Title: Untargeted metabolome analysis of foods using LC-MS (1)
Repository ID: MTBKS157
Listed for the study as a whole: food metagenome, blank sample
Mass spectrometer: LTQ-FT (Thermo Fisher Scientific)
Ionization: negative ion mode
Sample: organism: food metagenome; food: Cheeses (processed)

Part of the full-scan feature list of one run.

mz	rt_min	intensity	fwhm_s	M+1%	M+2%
1054.544	43.35	5.8e5	11	51	14
966.446	43.38	2.9e5	16	51	13
743.383	43.41	4.5e5	13	32	6
956.452	43.46	1.3e6	17	50	12
774.316	43.46	8.1e5	17	31	5
861.420	43.48	5.5e5	12	39	7
1244.664	43.59	1.3e7	11	73	25
1245.168	43.59	1.6e6	11	27	3
621.829	43.59	1.2e6	13	-	-
924.484	43.67	5.0e6	18	52	14
889.515	43.69	1.3e7	22	50	13
976.548	43.69	4.4e6	20	51	14
1005.488	43.75	2.4e6	12	108	-
1207.710	43.75	2.4e5	12	63	22
1106.518	43.78	5.7e5	10	119	-
630.300	43.78	3.1e5	20	26	6
532.216	43.80	2.6e5	20	24	-
614.342	43.83	2.2e5	13	23	-
999.457	43.89	1.7e5	28	-	-
999.494	43.98	2.2e7	19	56	18
900.418	44.05	3.3e5	12	48	13
1170.591	44.14	1.8e5	23	60	20
1349.663	44.20	8.3e5	13	80	33
1088.557	44.20	7.6e5	11	54	16
928.564	44.20	4.1e5	10	45	12
810.401	44.20	3.7e5	15	34	8
660.274	44.39	7.1e5	22	26	4
804.392	44.42	2.9e7	15	46	12
1029.460	44.52	4.4e5	16	51	15
992.411	44.52	2.0e5	16	51	13
1334.700	44.52	1.9e5	12	155	-
743.384	44.59	4.2e5	11	34	5
739.415	44.59	2.0e5	11	38	8
661.368	44.59	2.0e5	11	29	4
531.231	44.59	1.9e5	26	22	-
693.409	44.63	2.0e6	13	36	6
819.371	44.63	2.0e5	14	36	6
787.436	44.68	2.0e5	14	36	9
833.441	44.71	3.6e5	14	39	8
1022.021	44.75	3.2e5	16	118	-
